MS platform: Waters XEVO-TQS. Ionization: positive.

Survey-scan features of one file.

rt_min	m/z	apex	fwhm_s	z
2.26	219.234	2.0e6	20	-
2.29	193.941	3.3e6	80	-
2.29	139.189	2.5e6	29	-
2.29	158.080	1.8e6	24	-
2.33	217.313	6.2e6	20	-
2.33	128.942	4.5e6	37	-
2.33	216.737	4.4e6	29	-
2.33	217.057	4.3e6	47	-
2.33	217.249	4.2e6	24	-
2.33	130.031	4.0e6	31	-
2.33	217.185	3.8e6	71	-
2.33	217.441	3.5e6	33	-
2.33	216.865	3.5e6	51	-
2.33	172.232	2.2e6	29	-
2.36	453.516	8.0e7	12	-
2.36	452.876	6.9e7	10	-
2.36	453.580	6.6e7	12	-
2.36	452.812	6.0e7	12	-
2.36	453.709	5.6e7	12	-
2.36	227.559	6.2e6	18	-
2.36	216.929	4.7e6	16	-
2.36	130.159	4.2e6	16	-
2.36	129.903	4.1e6	18	-
2.36	216.993	4.0e6	31	-
2.36	129.967	4.0e6	27	-
2.36	216.801	3.9e6	57	-
2.36	87.124	3.5e6	16	-
2.36	198.807	3.4e6	120	-
2.36	146.617	3.1e6	69	-
2.36	130.287	3.0e6	24	-
2.36	227.623	2.9e6	22	-
2.36	217.377	2.6e6	18	-
2.36	157.824	2.1e6	20	-
2.36	179.276	2.0e6	12	-
2.40	338.141	3.9e6	20	-
2.40	338.205	3.0e6	20	-
2.40	117.992	2.9e6	94	-
2.40	198.743	2.6e6	57	-
2.40	338.589	2.4e6	18	-
2.40	177.483	2.0e6	16	-
2.40	228.967	1.7e6	14	-
2.43	226.470	8.7e6	12	-
2.43	88.341	3.5e6	20	-
2.43	282.755	2.7e6	18	-
2.43	282.435	2.0e6	14	-
2.46	87.636	3.3e6	230	-
2.46	86.996	3.0e6	18	-
2.46	149.755	3.0e6	179	-
2.46	182.350	2.9e6	27	-
2.46	239.277	2.7e6	18	-
2.46	283.459	2.1e6	12	-
2.50	292.744	3.0e6	55	-
2.50	87.572	1.9e6	18	-
2.50	179.212	1.8e6	51	-
2.50	158.016	1.7e6	20	-
2.50	218.722	1.7e6	20	-
2.53	129.071	3.0e6	112	-
2.53	163.011	2.8e6	22	-
2.53	114.341	2.7e6	24	-
2.53	206.940	2.6e6	47	-
2.53	161.410	2.4e6	35	-
2.53	176.651	2.1e6	22	-
2.53	117.800	1.8e6	14	-
2.53	293.576	1.8e6	18	-
2.57	163.267	2.9e6	14	-
2.57	195.413	2.6e6	18	-
2.57	176.715	2.1e6	10	-
2.57	353.251	2.0e6	22	-
2.57	295.561	1.7e6	39	-
2.60	194.069	3.8e6	145	-
2.60	68.808	3.3e6	261	-
2.60	118.184	3.2e6	49	-
2.60	128.750	2.4e6	75	-
2.60	112.997	2.3e6	14	-
2.60	162.947	2.2e6	12	-
2.60	182.414	2.2e6	22	-
2.63	74.379	2.5e6	33	-
2.63	295.177	2.5e6	75	-
2.63	207.132	1.9e6	20	-
2.63	149.627	1.7e6	14	-
2.67	280.065	1.2e7	224	-
2.67	113.061	3.3e6	8	-
2.67	181.646	2.6e6	33	-
2.67	207.068	2.1e6	22	-
2.67	294.729	2.0e6	12	-
2.70	112.932	2.6e6	14	-
2.74	111.267	1.0e7	12	-
2.74	111.075	1.0e7	12	-
2.74	110.947	9.5e6	12	-
2.74	111.011	9.3e6	12	-
2.74	111.331	8.7e6	20	-
2.74	111.203	8.4e6	18	-
2.74	110.883	7.6e6	20	-
2.74	110.819	7.2e6	16	-
2.74	110.627	6.6e6	12	-
2.74	110.755	6.3e6	12	-
2.74	111.460	6.2e6	12	-
2.74	111.780	5.5e6	18	-
2.74	145.465	2.8e6	29	-
2.74	224.421	2.7e6	10	-
2.74	179.020	2.7e6	86	-
2.74	193.620	2.6e6	14	-
2.74	295.049	2.6e6	27	-
2.74	234.923	1.8e6	29	-
2.74	146.489	1.5e6	14	-
2.74	253.300	1.5e6	16	-
2.77	73.611	3.0e6	55	-
2.80	199.384	3.1e6	59	-
2.80	348.961	3.0e6	12	-
2.80	239.405	2.8e6	18	-
2.80	224.485	1.8e6	16	-
2.84	292.615	3.1e6	198	-
2.84	223.909	2.7e6	73	-
2.84	340.574	2.6e6	10	-
2.84	295.113	2.4e6	31	-
2.84	147.386	1.9e6	27	-
2.84	134.066	1.8e6	16	-
2.84	349.282	1.6e6	18	-
2.87	352.931	2.4e6	35	-
2.87	234.859	2.2e6	8	-
2.87	238.893	2.0e6	20	-
2.91	280.770	2.4e6	22	-
2.91	171.528	2.3e6	27	-
2.91	222.564	2.1e6	16	-
2.91	199.512	1.9e6	16	-
2.91	387.122	1.8e6	18	-
2.94	100.957	2.7e6	16	-
2.94	353.443	2.7e6	14	-
2.94	100.893	2.4e6	29	-
2.94	85.075	2.3e6	24	-
2.94	84.178	1.8e6	16	-
2.97	87.124	3.7e6	12	-
2.97	193.941	2.9e6	102	-
2.97	281.090	2.1e6	18	-
2.97	88.405	1.8e6	14	-
3.01	224.293	3.4e6	92	-
3.01	194.197	3.3e6	202	-
3.01	130.031	2.6e6	20	-
3.01	294.792	2.4e6	27	-
3.01	174.217	2.0e6	33	-
3.01	158.336	1.7e6	10	-
3.04	177.547	3.3e6	55	-
3.04	113.765	3.1e6	118	-
3.04	194.389	2.6e6	77	-
3.04	223.781	2.5e6	59	-
3.04	235.243	2.1e6	59	-
3.04	282.947	1.9e6	16	-
3.08	131.184	9.0e6	14	-
3.08	130.736	6.3e6	14	-
3.08	131.248	5.7e6	18	-
3.08	131.440	5.6e6	16	-
3.08	130.800	5.4e6	20	-
3.08	130.928	5.2e6	22	-
3.08	131.376	5.0e6	16	-
3.08	130.672	4.4e6	16	-
3.08	130.608	3.3e6	14	-
3.08	222.436	3.1e6	128	-
3.08	177.419	2.3e6	8	-
3.08	160.577	2.2e6	14	-
3.08	133.809	2.1e6	16	-
3.08	228.263	1.8e6	10	-
3.11	217.377	2.3e6	24	-
3.11	283.267	2.1e6	27	-
3.11	182.414	2.0e6	12	-
3.11	152.253	1.9e6	24	-
3.14	113.829	3.4e6	102	-
3.14	174.025	2.7e6	45	-
3.14	235.115	2.2e6	61	-
3.14	281.026	2.2e6	29	-
3.14	163.139	2.1e6	31	-
3.14	148.602	2.1e6	29	-
3.14	295.113	1.9e6	12	-
3.18	131.120	6.8e6	16	-
3.18	114.021	4.9e6	49	-
3.18	114.341	3.9e6	10	-
3.18	112.997	3.6e6	35	-
3.18	149.307	3.4e6	24	-
3.18	283.331	2.5e6	22	-
3.18	178.764	2.3e6	33	-
3.18	126.189	2.3e6	14	-
3.18	194.645	2.3e6	47	-
3.18	157.824	2.2e6	12	-
3.18	170.247	2.2e6	12	-
3.18	158.208	2.1e6	39	-
3.21	198.871	3.5e6	22	-
3.21	149.243	3.1e6	141	-
3.21	176.715	3.0e6	110	-
3.21	176.651	2.6e6	80	-
3.21	161.410	2.6e6	24	-
3.21	281.282	2.5e6	24	-
3.21	453.388	2.1e6	16	-
3.21	155.134	2.0e6	14	-
3.21	295.049	1.9e6	10	-
3.21	216.865	1.7e6	22	-
3.25	113.637	3.2e6	29	-
3.25	198.935	2.8e6	122	-
3.25	194.453	2.7e6	24	-
3.28	101.149	2.2e6	24	-
3.28	216.737	1.7e6	22	-
3.31	283.459	2.2e6	14	-
